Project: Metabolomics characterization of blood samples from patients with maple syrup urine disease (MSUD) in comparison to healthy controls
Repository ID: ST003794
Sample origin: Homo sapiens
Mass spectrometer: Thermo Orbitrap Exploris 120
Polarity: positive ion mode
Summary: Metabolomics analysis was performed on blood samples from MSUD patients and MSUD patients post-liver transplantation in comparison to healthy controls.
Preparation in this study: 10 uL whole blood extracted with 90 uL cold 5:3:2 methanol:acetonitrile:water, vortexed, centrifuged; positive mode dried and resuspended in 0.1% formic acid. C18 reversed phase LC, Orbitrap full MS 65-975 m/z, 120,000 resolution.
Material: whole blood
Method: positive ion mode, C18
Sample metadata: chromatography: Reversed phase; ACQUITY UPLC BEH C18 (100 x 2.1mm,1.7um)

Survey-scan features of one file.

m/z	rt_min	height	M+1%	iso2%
493.3644	7.09	4.9e6	32	-
472.4352	7.09	2.6e6	34	-
728.5188	7.09	2.4e6	58	-
839.5124	7.09	2.2e6	55	-
88.0971	7.09	1.1e6	-	-
481.3491	7.09	9.0e5	-	-
308.2943	7.09	8.6e5	-	-
806.5658	7.10	2.6e6	52	-
414.2699	7.10	2.2e6	-	-
282.2646	7.10	2.2e6	-	-
282.1904	7.10	1.5e6	-	-
240.2325	7.10	1.1e6	-	-
379.1905	7.10	1.0e6	-	-
241.1136	7.11	3.6e6	-	-
417.2450	7.11	2.2e6	-	-
812.4930	7.11	2.0e6	52	-
707.5400	7.11	1.4e6	-	-
822.5375	7.11	1.3e6	-	-
416.3103	7.11	9.9e5	-	-
981.2775	7.11	8.5e5	-	-
327.2134	7.11	8.3e5	-	-
651.4278	7.11	7.7e5	-	-
562.5379	7.12	9.0e5	-	-
379.2813	7.13	8.2e5	-	-
85.0782	7.13	8.0e5	-	-
96.9221	7.14	1.2e7	-	-
88.1158	7.14	9.6e5	-	-
453.2083	7.14	9.0e5	-	-
449.3297	7.16	1.5e6	-	-
88.1089	7.16	8.5e5	-	-
96.9221	7.17	1.1e7	-	-
102.1239	7.17	2.9e6	-	-
355.2445	7.17	1.7e6	-	-
108.0810	7.17	7.8e5	-	-
90.9770	7.18	5.9e6	-	-
105.0426	7.18	5.1e6	-	-
449.5305	7.18	1.2e6	-	-
112.8959	7.19	1.0e7	-	-
722.5098	7.19	1.3e6	45	-
282.3641	7.19	1.3e6	-	-
103.1344	7.19	9.5e5	-	-
329.1926	7.19	8.9e5	-	-
282.2717	7.20	5.3e6	-	-
744.4927	7.20	1.7e6	62	-
722.5511	7.20	9.6e5	-	-
96.9221	7.21	1.3e7	-	-
610.1831	7.22	9.4e5	-	-
308.8610	7.22	8.0e5	-	-
536.1640	7.23	2.0e6	-	-
541.1201	7.23	8.5e5	-	-
557.0934	7.23	8.1e5	-	-
112.8959	7.23	1.1e7	-	-
253.2401	7.23	2.6e6	-	-
537.1650	7.23	1.2e6	-	-
529.4645	7.23	1.1e6	-	-
282.1911	7.24	1.4e6	-	-
226.2117	7.24	8.8e5	-	-
449.3121	7.24	7.7e5	-	-
304.1806	7.25	6.5e6	-	-
394.3002	7.25	1.5e6	-	-
102.1346	7.25	1.3e6	-	-
88.0973	7.25	1.1e6	-	-
419.3136	7.25	1.0e6	-	-
561.4228	7.25	8.4e5	-	-
102.1464	7.26	2.7e6	-	-
102.1242	7.26	2.6e6	-	-
748.5256	7.26	1.8e6	52	-
241.2215	7.27	4.3e6	-	-
311.1822	7.27	9.3e5	-	-
112.8959	7.28	1.3e7	-	-
389.2502	7.28	1.2e6	-	-
227.2060	7.29	3.0e6	-	-
317.1144	7.29	1.3e6	-	-
282.2644	7.29	9.4e5	-	-
268.8738	7.29	9.3e5	-	-
88.1093	7.29	9.0e5	-	-
158.9640	7.29	8.6e5	-	-
223.1299	7.29	7.7e5	-	-
421.2665	7.30	4.6e6	-	-
131.1624	7.30	3.3e6	-	-
74.0969	7.30	2.9e6	-	-
331.2084	7.30	1.6e6	-	-
114.0664	7.30	1.1e6	-	-
377.1929	7.30	1.0e7	-	-
173.0783	7.30	4.3e6	-	-
437.2334	7.30	2.4e6	-	-
122.0965	7.30	2.4e6	-	-
393.2088	7.30	2.0e6	-	-
317.1929	7.30	1.2e6	-	-
449.5399	7.30	1.0e6	-	-
481.2606	7.30	1.0e6	-	-
250.9026	7.30	1.0e6	-	-
157.0834	7.30	8.3e5	-	-
297.2028	7.31	4.7e6	-	-
449.3298	7.31	1.2e6	-	-
419.2275	7.31	9.8e5	-	-
738.5029	7.31	9.6e5	-	-
144.1746	7.32	1.7e6	-	-
449.1880	7.32	9.2e5	-	-
429.3181	7.32	8.2e5	-	-
